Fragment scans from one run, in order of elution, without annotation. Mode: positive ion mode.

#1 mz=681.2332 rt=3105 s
{637.1882[999]; 341.8833[817]; 568.9127[726]; 251.9030[590]; 363.8909[544]; 357.3333[419]; 569.6207[349]; 524.6713[344]; 407.8653[268]; 317.7593[263]; 273.8586[257]; 282.1891[238]; 177.0919[222]; 309.3854[219]}

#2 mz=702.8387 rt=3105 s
{694.2073[999]; 569.1884[650]; 693.1819[151]; 650.2383[142]; 251.8436[133]; 695.2739[131]; 295.8109[110]; 221.2076[107]; 377.0248[106]; 273.7085[105]; 685.7006[100]; 339.3649[99]; 177.1789[95]; 309.3361[85]}

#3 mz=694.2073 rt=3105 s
{568.9910[999]; 672.2323[270]; 251.7364[190]; 560.7484[159]; 295.8746[144]; 398.2049[137]; 546.8493[137]; 229.7465[122]; 383.3716[122]; 309.2934[104]; 650.0738[101]; 558.8719[95]; 175.1271[93]; 419.8472[86]}

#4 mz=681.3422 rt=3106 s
{663.5258[999]; 664.5443[505]; 672.1620[408]; 673.2071[156]; 547.0195[148]; 568.9999[99]; 273.7810[90]; 670.8615[56]; 398.9040[47]; 221.1012[47]; 265.1575[45]; 177.1340[42]; 341.9081[42]; 679.6970[41]}

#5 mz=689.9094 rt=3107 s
{681.0575[999]; 681.6578[622]; 568.8486[336]; 569.6585[330]; 341.9043[211]; 637.3137[187]; 659.2053[184]; 273.7832[140]; 221.1053[126]; 357.2911[113]; 177.1195[111]; 309.2667[106]; 385.7267[101]; 313.3662[98]}

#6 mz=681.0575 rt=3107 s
{568.9135[999]; 364.1078[752]; 251.7261[643]; 569.5709[635]; 229.8301[599]; 659.1392[598]; 357.3660[553]; 385.8438[519]; 319.9635[481]; 295.7355[453]; 221.1248[444]; 659.9857[366]; 524.7018[339]; 313.1935[330]}

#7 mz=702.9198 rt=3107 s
{693.8446[999]; 569.1182[754]; 694.7209[476]; 672.1968[166]; 295.8313[154]; 251.7455[139]; 229.8847[125]; 177.1879[122]; 570.0998[122]; 398.9318[116]; 560.5758[113]; 420.8215[111]; 649.8482[110]; 692.1494[105]}

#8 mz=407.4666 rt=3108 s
{360.3600[999]; 361.4190[235]}

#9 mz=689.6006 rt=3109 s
{681.2636[999]; 568.8721[391]; 569.6096[307]; 637.2972[205]; 659.3886[178]; 364.0519[173]; 273.8048[159]; 341.8090[147]; 221.2713[131]; 251.7456[127]; 672.9179[115]; 357.1585[110]; 177.2104[109]; 265.2848[101]}

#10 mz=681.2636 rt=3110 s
{569.0242[999]; 363.8425[504]; 341.7123[338]; 615.3186[290]; 251.7345[245]; 221.1812[232]; 265.2281[198]; 560.6459[191]; 637.1011[191]; 177.1084[180]; 559.8228[176]; 524.9390[150]; 386.0555[148]; 357.2935[146]}

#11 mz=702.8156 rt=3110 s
{694.1946[999]; 569.1412[659]; 693.1707[155]; 570.1454[118]; 251.8195[114]; 221.2462[111]; 265.1716[91]; 177.1854[89]; 317.7048[88]; 683.4960[81]; 695.1585[78]; 650.3376[76]; 339.2351[75]; 295.9218[69]}

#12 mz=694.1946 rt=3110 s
{569.0915[999]; 560.6044[144]; 318.0114[122]; 251.7280[120]; 650.1172[110]; 493.8836[110]; 353.1878[101]; 265.2049[85]; 295.8731[82]; 421.4372[73]; 559.5093[69]; 221.1290[69]; 450.1835[66]; 672.6302[62]}

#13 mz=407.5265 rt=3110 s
{360.4138[999]}

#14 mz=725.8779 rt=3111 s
{591.1671[999]; 717.0810[988]; 717.8349[391]; 378.0649[355]; 695.3055[335]; 716.4742[287]; 673.3943[276]; 273.8185[263]; 341.4190[243]; 355.8660[242]; 177.1634[230]; 708.6544[228]; 592.0955[218]; 221.2417[198]}

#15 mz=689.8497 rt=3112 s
{680.9263[999]; 569.1638[616]; 681.6945[528]; 342.0169[222]; 637.3106[198]; 659.3071[189]; 273.7888[164]; 357.3260[147]; 221.2309[144]; 363.7393[132]; 251.8431[131]; 177.1223[117]; 386.0838[116]; 364.4115[98]}

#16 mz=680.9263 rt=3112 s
{569.0205[999]; 637.1429[668]; 341.8663[464]; 659.2599[439]; 364.2455[437]; 407.6695[431]; 251.8018[405]; 273.7136[362]; 385.6681[335]; 397.1821[276]; 319.9290[253]; 313.2612[247]; 357.2629[243]; 429.7301[230]}

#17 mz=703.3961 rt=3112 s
{694.2408[999]; 568.8923[264]; 569.6080[212]; 693.2991[190]; 695.0870[146]; 685.9157[101]; 221.2292[97]; 672.2928[96]; 649.9521[84]; 177.2105[81]; 354.9133[73]; 684.8171[72]; 650.7608[66]; 273.7591[65]}

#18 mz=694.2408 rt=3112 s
{568.9352[999]; 569.5692[578]; 672.8262[540]; 672.1450[488]; 265.2584[453]; 295.7504[405]; 221.1825[310]; 560.4358[301]; 525.4324[255]; 546.9326[222]; 649.8373[217]; 339.2958[211]; 177.1885[209]; 353.3457[206]}

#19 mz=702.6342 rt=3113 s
{693.8714[999]; 568.8799[566]; 694.7689[355]; 569.4941[335]; 221.1182[209]; 672.2159[199]; 691.5517[198]; 273.8725[188]; 683.5699[188]; 251.7506[185]; 177.1768[157]; 684.7486[155]; 355.0114[150]; 376.8018[141]}

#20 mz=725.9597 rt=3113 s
{717.2754[999]; 591.1703[433]; 356.0970[171]; 695.2396[162]; 673.1755[133]; 273.7346[126]; 708.7811[115]; 251.8583[115]; 221.2561[110]; 177.1671[109]; 400.0119[107]; 341.3582[106]; 385.3713[105]; 592.1684[92]}

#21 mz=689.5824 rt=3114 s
{680.9113[999]; 569.1235[676]; 681.6855[429]; 659.3237[226]; 341.9897[205]; 363.9168[195]; 637.1026[175]; 672.1238[141]; 357.2947[140]; 385.9851[137]; 570.0699[131]; 221.1602[123]; 177.1054[108]; 313.3884[107]}

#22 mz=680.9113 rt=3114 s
{569.0598[999]; 341.8907[364]; 637.0424[332]; 273.7228[306]; 319.8791[300]; 659.2485[298]; 251.7582[281]; 177.1871[228]; 363.7974[224]; 569.9116[196]; 229.7834[184]; 560.3660[171]; 494.2178[170]; 546.9191[148]}

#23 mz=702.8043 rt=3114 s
{694.2230[999]; 568.9616[415]; 569.6151[332]; 693.1576[236]; 685.6187[206]; 691.8959[131]; 377.0564[130]; 671.9769[122]; 695.2017[120]; 684.6618[113]; 177.1664[112]; 339.3835[112]; 683.5639[106]; 229.7426[103]}

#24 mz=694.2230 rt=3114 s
{568.8312[999]; 569.5366[647]; 650.2641[449]; 251.8127[384]; 273.8211[291]; 421.0033[258]; 177.1449[242]; 229.7380[205]; 240.9580[196]; 376.8304[191]; 221.0799[173]; 399.2486[156]; 647.4106[156]; 265.2114[154]}

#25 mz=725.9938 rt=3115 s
{717.3139[999]; 591.1572[536]; 673.2083[201]; 355.9250[180]; 273.7622[161]; 221.2083[153]; 377.7530[140]; 177.1542[129]; 341.3825[123]; 400.0594[121]; 695.6827[120]; 592.1853[118]; 251.7926[117]; 708.7014[113]}

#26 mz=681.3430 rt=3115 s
{663.4588[999]; 664.5086[404]; 671.9126[200]; 672.7592[129]; 546.9091[72]; 547.7154[51]; 670.6873[47]; 679.7158[45]; 251.8018[44]; 569.2495[42]; 650.1638[37]; 673.7839[35]}

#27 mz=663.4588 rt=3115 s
{607.4133[999]; 608.5002[300]; 551.3458[184]; 552.4474[45]}

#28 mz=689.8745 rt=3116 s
{681.0564[999]; 569.1459[550]; 681.6802[537]; 251.8313[173]; 341.9956[151]; 659.2477[150]; 672.4499[147]; 363.7295[147]; 357.3592[144]; 637.2391[143]; 177.1971[142]; 385.9558[139]; 221.2159[114]; 273.8410[109]}

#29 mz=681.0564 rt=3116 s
{568.9734[999]; 341.7206[399]; 363.8225[272]; 309.3239[270]; 221.2072[269]; 385.8000[256]; 637.1780[248]; 273.9604[237]; 313.3580[213]; 265.2226[206]; 570.0225[197]; 319.7605[188]; 615.4304[179]; 177.2287[173]}

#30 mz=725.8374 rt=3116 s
{717.2129[999]; 591.1664[690]; 355.9731[278]; 251.8098[203]; 673.2293[201]; 695.3118[200]; 341.3824[196]; 385.3896[178]; 273.8670[163]; 377.7998[161]; 177.2215[159]; 229.8597[159]; 265.2552[143]; 399.8225[135]}

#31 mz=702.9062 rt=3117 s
{693.9990[999]; 569.1423[756]; 694.8051[420]; 672.3527[223]; 692.9240[181]; 685.5965[175]; 221.1973[164]; 273.8329[162]; 570.0157[146]; 177.2003[130]; 649.9846[119]; 295.6745[117]; 684.6693[116]; 650.8024[110]}

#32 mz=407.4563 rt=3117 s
{360.4080[999]; 361.4446[239]}

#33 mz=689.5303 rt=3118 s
{680.9687[999]; 569.1070[845]; 681.6884[456]; 342.0215[252]; 363.9612[241]; 637.0275[232]; 357.3224[227]; 251.7669[223]; 313.3597[218]; 659.1929[203]; 385.9900[202]; 295.7253[181]; 177.1618[176]; 221.1049[172]}

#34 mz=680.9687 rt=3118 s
{569.0916[999]; 637.2990[282]; 353.3154[209]; 341.7777[186]; 229.8638[166]; 265.2149[146]; 659.1655[134]; 221.2443[124]; 427.7490[120]; 407.7852[119]; 524.8250[119]; 251.8022[118]; 309.2791[116]; 177.1619[109]}

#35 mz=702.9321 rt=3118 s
{694.2195[999]; 569.1562[605]; 693.1669[216]; 695.1804[189]; 685.6310[154]; 221.1477[112]; 650.1691[109]; 295.7095[106]; 684.6295[100]; 177.1619[94]; 683.5612[93]; 251.8112[88]; 570.1064[84]; 398.9040[81]}

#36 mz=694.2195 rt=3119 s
{569.1184[999]; 650.1904[336]; 221.2473[318]; 273.7011[242]; 396.7820[205]; 671.9193[172]; 229.7928[170]; 377.1981[163]; 455.6967[130]; 397.7509[129]; 295.8355[125]; 328.1120[111]; 333.0575[109]; 529.7893[107]}

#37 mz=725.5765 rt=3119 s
{717.1171[999]; 591.2026[943]; 717.7242[478]; 673.2656[379]; 356.0001[338]; 378.0858[268]; 273.9156[266]; 385.3852[259]; 341.3733[248]; 221.2418[245]; 695.7037[214]; 592.1925[211]; 399.7676[194]; 708.6774[190]}

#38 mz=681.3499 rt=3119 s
{663.6150[999]; 664.4849[446]; 672.1962[293]; 547.1658[161]; 663.0090[146]; 673.2320[96]; 569.0158[46]; 251.9215[38]; 628.2723[33]; 273.7740[33]; 670.6770[31]; 309.2742[31]}

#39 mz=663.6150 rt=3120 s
{607.3933[999]; 608.4094[367]; 551.3663[207]; 552.3610[81]; 635.4642[36]}

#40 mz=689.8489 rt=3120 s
{681.0039[999]; 569.1697[736]; 681.7015[564]; 680.1177[203]; 221.2375[201]; 341.9803[198]; 363.9923[197]; 659.2585[186]; 385.9553[171]; 251.8238[162]; 273.8700[154]; 672.3702[154]; 177.1752[146]; 637.7413[139]}

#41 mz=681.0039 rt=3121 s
{569.0790[999]; 251.8093[412]; 341.7370[397]; 229.8345[319]; 637.1910[278]; 363.8914[274]; 221.2510[260]; 385.9705[259]; 658.9854[230]; 353.2530[221]; 265.3011[204]; 319.8723[131]; 560.3109[129]; 408.0435[127]}

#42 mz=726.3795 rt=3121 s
{717.0748[999]; 591.1614[507]; 717.7710[497]; 378.0697[193]; 221.2423[163]; 355.9552[158]; 265.2624[142]; 385.3191[137]; 673.9372[136]; 273.7973[130]; 592.1032[127]; 673.0468[122]; 177.1814[121]; 422.0901[112]}

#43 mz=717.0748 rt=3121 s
{590.9383[999]; 695.1546[593]; 673.3394[490]; 591.5467[468]; 251.7430[462]; 355.6747[414]; 265.3177[290]; 400.0015[232]; 378.0755[228]; 272.9796[225]; 221.2366[210]; 177.1647[206]; 341.2997[203]; 606.7247[198]}

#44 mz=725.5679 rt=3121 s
{591.2711[999]; 717.1912[995]; 251.7498[365]; 399.9753[294]; 673.2133[286]; 229.7553[280]; 385.4607[264]; 273.8764[258]; 356.0403[224]; 695.0352[211]; 177.1615[205]; 708.8329[199]; 695.6352[167]; 377.7137[164]}

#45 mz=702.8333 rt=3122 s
{694.0031[999]; 568.8796[615]; 694.6996[553]; 569.6655[380]; 693.1039[376]; 685.5164[231]; 683.4611[185]; 684.6504[174]; 672.3113[174]; 691.9172[173]; 273.8521[163]; 221.1967[159]; 383.2214[148]; 177.1264[147]}

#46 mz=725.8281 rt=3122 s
{717.1000[999]; 590.9510[677]; 717.7979[459]; 591.6903[416]; 221.2005[305]; 399.9704[296]; 377.9384[241]; 385.3111[237]; 341.4128[236]; 177.1920[234]; 355.9547[226]; 333.9666[226]; 422.0066[210]; 251.7819[200]}

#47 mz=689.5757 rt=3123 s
{681.0739[999]; 569.1138[786]; 681.7752[395]; 341.9683[294]; 637.2179[277]; 363.9969[231]; 659.1752[228]; 221.1991[221]; 680.3125[215]; 385.9915[197]; 251.7870[195]; 672.2777[189]; 679.2010[188]; 229.8428[170]}

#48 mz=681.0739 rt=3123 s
{568.9659[999]; 273.7283[345]; 177.0683[331]; 636.8439[296]; 635.8356[221]; 569.5986[215]; 560.1999[202]; 295.6978[191]; 659.2679[188]; 385.9066[184]; 363.3567[182]; 243.2711[175]; 313.2766[174]; 251.7802[172]}

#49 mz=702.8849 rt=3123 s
{694.1963[999]; 568.9081[411]; 569.6180[307]; 693.2448[284]; 650.1963[218]; 695.2122[202]; 684.7159[172]; 683.2571[159]; 273.8496[159]; 685.7260[155]; 251.7678[137]; 692.0627[126]; 229.8014[122]; 339.3603[108]}

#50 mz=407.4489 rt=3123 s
{360.4031[999]; 361.3624[245]; 362.3942[33]}

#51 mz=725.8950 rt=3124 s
{717.2948[999]; 590.9683[400]; 591.6719[238]; 673.2529[211]; 251.8018[199]; 385.3269[177]; 355.9402[176]; 221.1255[153]; 400.0222[148]; 377.8252[147]; 341.2463[143]; 694.9158[134]; 177.2017[131]; 333.8571[114]}

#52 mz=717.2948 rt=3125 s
{590.8648[999]; 695.0949[566]; 672.9610[474]; 355.8041[451]; 582.0316[318]; 547.1414[207]; 251.8362[202]; 356.4087[193]; 397.4129[176]; 282.3042[174]; 333.9866[162]; 377.9685[153]; 385.3979[147]; 376.7813[146]}

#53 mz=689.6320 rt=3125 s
{681.0434[999]; 569.1571[713]; 681.6812[551]; 659.1797[234]; 341.9421[213]; 251.8521[192]; 679.3431[191]; 363.9686[184]; 273.7752[178]; 680.1787[173]; 385.9588[165]; 177.1577[164]; 357.2859[156]; 295.7334[153]}

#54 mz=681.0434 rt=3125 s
{569.0373[999]; 547.1981[777]; 659.0908[632]; 251.7901[519]; 363.9639[493]; 273.8194[467]; 221.1846[466]; 341.8843[438]; 538.4749[377]; 397.2916[328]; 313.3180[258]; 353.3608[247]; 242.9908[243]; 385.9907[233]}

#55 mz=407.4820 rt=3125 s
{360.4306[999]; 362.3709[37]}

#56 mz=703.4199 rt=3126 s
{693.8132[999]; 694.8685[554]; 569.1554[410]; 685.5412[201]; 684.5240[115]; 273.8470[114]; 570.1756[104]; 251.8665[101]; 376.9774[99]; 672.8234[97]; 686.7005[94]; 671.9529[79]; 177.1856[76]; 221.2236[74]}

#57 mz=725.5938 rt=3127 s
{717.2414[999]; 590.9391[641]; 591.6493[433]; 378.0110[389]; 355.8102[314]; 251.7798[295]; 695.2652[282]; 221.2507[280]; 265.1891[244]; 385.2807[223]; 341.2872[200]; 177.2211[194]; 673.0306[182]; 708.4443[180]}

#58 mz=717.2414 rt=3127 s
{591.1356[999]; 356.1003[527]; 378.0034[496]; 353.2639[420]; 265.2714[389]; 673.2517[367]; 221.1516[294]; 427.9498[226]; 502.9699[184]; 537.9827[183]; 421.9990[181]; 695.1771[168]; 640.7841[168]; 223.1589[164]}

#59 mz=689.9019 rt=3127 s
{680.9387[999]; 681.7042[661]; 569.1695[555]; 679.2262[235]; 364.0313[190]; 386.0132[176]; 637.0140[160]; 680.2393[158]; 341.9305[157]; 570.1391[147]; 671.2023[141]; 637.7824[140]; 659.3311[137]; 672.3513[136]}

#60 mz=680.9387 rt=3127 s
{568.9648[999]; 363.7466[376]; 569.7125[310]; 251.7682[300]; 342.0016[265]; 628.1959[236]; 265.2582[220]; 353.4359[209]; 282.2375[205]; 637.1075[202]; 659.0777[188]; 670.1651[178]; 407.9239[157]; 313.2431[150]}

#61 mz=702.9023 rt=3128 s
{694.2449[999]; 568.9120[481]; 569.6813[347]; 693.2364[314]; 684.7439[267]; 695.2586[225]; 683.6577[191]; 273.8179[184]; 685.8130[161]; 221.2157[152]; 650.3102[141]; 339.3522[137]; 672.8727[123]; 692.2367[107]}

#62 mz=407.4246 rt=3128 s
{360.4206[999]}

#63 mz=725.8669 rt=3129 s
{717.0626[999]; 591.1626[858]; 717.7755[471]; 377.9902[308]; 355.8830[259]; 695.3015[246]; 221.1615[225]; 273.9352[219]; 672.8860[217]; 385.3581[209]; 592.1362[203]; 265.2537[177]; 309.3274[168]; 177.2189[165]}

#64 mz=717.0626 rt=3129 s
{591.1191[999]; 695.4661[290]; 385.2225[252]; 229.8694[240]; 673.3651[178]; 341.3298[170]; 355.3152[160]; 606.2089[131]; 265.2651[128]; 663.5432[118]; 353.3937[114]; 177.2197[110]; 472.1189[105]; 317.7449[100]}

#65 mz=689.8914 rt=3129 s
{681.3998[999]; 568.9246[317]; 569.7244[207]; 679.1859[195]; 680.3524[175]; 659.1920[157]; 341.9501[147]; 637.2075[124]; 672.1974[121]; 221.2296[117]; 273.8322[116]; 229.8329[90]; 295.7578[82]; 408.0423[79]}

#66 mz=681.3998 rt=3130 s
{569.1248[999]; 221.2572[471]; 385.9154[400]; 560.4614[331]; 659.0806[265]; 265.3278[258]; 342.0037[245]; 546.9047[212]; 357.3754[195]; 273.8337[186]; 364.1939[174]; 326.3802[171]; 309.1785[142]; 251.7391[134]}

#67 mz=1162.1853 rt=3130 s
{1133.2471[999]; 602.4580[252]; 1134.1948[175]; 1128.6510[170]; 1115.8390[136]; 1130.0828[132]; 537.3322[98]; 689.2825[96]; 1141.8635[87]; 1087.4766[78]; 881.6346[77]; 1142.7968[77]; 638.3898[75]; 603.4426[70]}

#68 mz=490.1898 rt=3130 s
{277.2458[999]; 478.6993[928]; 481.0937[444]; 399.9041[163]; 480.3069[160]; 278.2785[137]; 484.1263[129]; 235.1741[110]; 473.3988[98]; 482.1008[93]; 472.5084[84]; 229.7638[72]; 478.0073[68]; 305.8782[62]}

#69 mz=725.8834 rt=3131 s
{591.0861[999]; 717.0046[979]; 717.7720[549]; 378.0536[360]; 672.9893[332]; 355.8558[330]; 221.2025[319]; 695.3105[292]; 385.2341[289]; 716.2502[281]; 265.2440[270]; 341.3124[260]; 421.9326[252]; 251.8958[241]}

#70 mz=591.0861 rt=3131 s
{547.0600[999]; 569.1454[863]; 265.2668[740]; 295.8318[588]; 273.8782[555]; 229.7403[482]; 582.2862[406]; 199.2069[382]; 371.3189[310]; 427.9872[306]; 353.3483[280]; 547.9277[244]; 457.8131[214]; 251.7561[202]}

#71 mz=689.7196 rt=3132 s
{681.1386[999]; 569.2109[774]; 680.5280[467]; 679.2735[444]; 681.8270[380]; 659.2905[266]; 671.3400[262]; 342.0228[229]; 672.6367[216]; 363.8112[202]; 357.2997[175]; 177.1910[173]; 385.9971[161]; 273.6959[154]}

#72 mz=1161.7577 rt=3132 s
{1133.2729[999]; 602.4210[360]; 1090.1643[255]; 1129.9485[226]; 881.6885[203]; 1115.7461[198]; 880.4695[182]; 1087.5966[163]; 1128.0811[157]; 1116.4509[152]; 539.2649[138]; 1134.3110[128]; 537.2981[122]; 689.6025[105]}

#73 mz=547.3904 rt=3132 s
{133.1128[999]; 177.1434[766]; 459.3329[551]; 503.3302[518]; 309.3001[486]; 221.1656[445]; 265.2285[412]; 353.3517[298]; 397.3439[262]; 441.3814[235]; 529.2964[218]; 415.2512[190]; 371.2891[180]; 327.4063[172]}

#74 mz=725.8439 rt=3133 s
{717.1123[999]; 591.1496[950]; 717.7129[347]; 716.1737[308]; 673.1642[302]; 378.0006[297]; 251.8005[286]; 356.1008[229]; 400.0804[222]; 221.1049[216]; 385.4174[216]; 177.1352[206]; 673.9263[200]; 695.0035[200]}

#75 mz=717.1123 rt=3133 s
{590.9937[999]; 673.1171[512]; 355.8787[480]; 251.7234[402]; 592.0070[224]; 221.1247[222]; 596.6560[202]; 273.7549[196]; 326.2783[151]; 334.0891[148]; 354.9670[145]; 229.7373[132]; 568.8399[132]; 399.6754[130]}

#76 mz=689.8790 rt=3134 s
{680.9810[999]; 681.7980[344]; 679.2130[342]; 568.9291[326]; 569.6661[166]; 363.9484[150]; 672.6544[149]; 341.9229[146]; 671.1254[132]; 221.1356[118]; 273.8590[113]; 636.8693[99]; 229.8659[99]; 385.9430[96]}

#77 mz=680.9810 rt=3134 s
{568.9414[999]; 221.2427[495]; 229.7978[391]; 538.3016[379]; 659.0239[372]; 342.1164[354]; 670.4270[309]; 385.6537[273]; 265.2592[269]; 547.1013[245]; 357.2088[229]; 177.1323[224]; 636.8824[224]; 480.2720[223]}

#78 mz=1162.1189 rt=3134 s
{1133.3491[999]; 602.4324[244]; 1134.2546[213]; 1115.9143[198]; 1088.0991[164]; 1116.7981[113]; 689.3795[111]; 603.3818[109]; 537.2006[108]; 1160.0601[99]; 881.4222[91]; 1129.8850[76]; 466.3571[74]; 1141.5662[71]}

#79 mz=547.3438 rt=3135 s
{133.0215[999]; 177.1160[977]; 503.5002[743]; 459.4194[740]; 309.2568[480]; 221.1505[437]; 265.2142[409]; 353.2745[405]; 397.3261[290]; 529.3162[247]; 441.2831[218]; 415.4233[194]; 327.3648[191]; 504.5395[174]}

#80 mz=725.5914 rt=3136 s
{717.0088[999]; 590.9166[689]; 591.8135[454]; 221.2701[325]; 251.9088[317]; 355.9288[316]; 717.6961[313]; 378.0263[306]; 399.7874[257]; 716.0464[251]; 695.1597[231]; 673.2194[229]; 385.3111[210]; 177.1846[209]}

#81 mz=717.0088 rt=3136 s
{591.0958[999]; 251.8306[313]; 695.3400[259]; 385.2681[221]; 465.6614[214]; 673.6013[207]; 229.7649[198]; 376.8763[184]; 619.1985[157]; 515.9766[135]; 596.5763[123]; 265.2357[122]; 591.9228[121]; 177.0013[121]}

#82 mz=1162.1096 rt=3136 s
{1133.1128[999]; 1133.9452[983]; 602.3728[350]; 1115.9132[273]; 1129.8909[229]; 1087.5117[224]; 1088.3477[189]; 603.4121[188]; 537.2507[155]; 881.5268[124]; 1140.8496[121]; 1089.2330[112]; 689.5343[102]; 1136.3896[97]}

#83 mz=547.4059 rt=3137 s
{133.1065[999]; 177.1930[944]; 459.3123[659]; 503.4176[659]; 221.1920[449]; 309.2056[441]; 353.2671[415]; 265.1784[407]; 397.2819[242]; 441.3116[231]; 415.3738[178]; 529.3190[175]; 175.1054[164]; 504.4415[164]}

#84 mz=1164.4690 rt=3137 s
{1133.5521[999]; 602.3872[315]; 1129.5361[258]; 1132.9464[195]; 1127.9014[178]; 1067.3131[165]; 1090.0410[155]; 1140.9302[153]; 1156.4688[150]; 689.5933[147]; 537.4714[140]; 1136.3000[130]; 1137.2915[123]; 1161.8163[119]}

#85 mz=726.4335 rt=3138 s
{717.2231[999]; 591.3035[424]; 716.2925[289]; 355.9284[123]; 718.2454[120]; 221.2261[115]; 673.2944[114]; 385.4004[109]; 378.0663[108]; 694.9031[98]; 177.1299[91]; 251.8398[87]; 695.7480[84]; 273.9656[74]}

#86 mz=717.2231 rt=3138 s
{591.1414[999]; 377.7957[380]; 385.3494[268]; 356.0312[258]; 265.2851[186]; 672.9520[181]; 273.8271[180]; 221.1028[173]; 354.7910[142]; 333.8080[140]; 465.2981[130]; 596.7911[121]; 177.0629[102]; 353.2867[97]}

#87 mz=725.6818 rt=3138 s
{591.1487[999]; 716.9609[907]; 717.6429[351]; 716.0962[337]; 377.9206[324]; 229.7430[293]; 695.3082[280]; 221.2388[265]; 251.8433[259]; 355.8087[246]; 177.1725[223]; 273.8401[192]; 673.8096[185]; 385.3884[181]}

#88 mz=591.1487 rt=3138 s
{582.4406[999]; 251.8011[929]; 569.3653[696]; 547.2863[615]; 221.2636[537]; 295.8013[347]; 177.1209[313]; 340.2714[310]; 316.7172[283]; 230.2815[254]; 406.1181[249]; 441.2686[196]; 572.6459[187]; 382.9834[185]}

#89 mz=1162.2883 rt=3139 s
{1133.3560[999]; 1087.8517[230]; 602.4672[205]; 1129.7908[187]; 1134.1924[157]; 1128.5281[143]; 1115.7571[86]; 689.3804[85]; 1140.8169[77]; 1090.2302[77]; 1136.1627[77]; 603.4960[70]; 1087.2217[65]; 1141.5808[61]}

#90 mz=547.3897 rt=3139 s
{133.1346[999]; 177.1503[742]; 503.3660[630]; 459.2803[599]; 353.3717[431]; 221.2434[415]; 309.3339[415]; 265.2386[388]; 397.2851[249]; 529.3513[246]; 441.3440[234]; 415.3088[182]; 283.2243[148]; 327.2927[128]}

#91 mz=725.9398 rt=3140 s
{717.1890[999]; 591.1577[540]; 716.0569[333]; 695.3227[149]; 673.3592[144]; 221.1520[141]; 708.7203[136]; 399.9065[126]; 355.7833[117]; 385.3268[117]; 265.2809[113]; 309.1941[111]; 377.6914[110]; 177.1614[105]}

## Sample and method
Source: Halalkaliarchaeum desulfuricum
Instrument: LTQ XL
Preparation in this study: Freeze-dried biomass extracted by modified Bligh-Dyer, redissolved in hexane:isopropanol:water, analysed by normal-phase HPLC-ion trap MS (LTQ XL).
Run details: material: archaeal biomass lipid extract; setting: hypersaline lake isolate
Dataset: Lipidome of archaea From Hypersaline Lakes2
Keywords: amylolytic natronoarchaea, sulfur-respiring haloarchaea, hypersaline lakes, lipids, archaea
Accession: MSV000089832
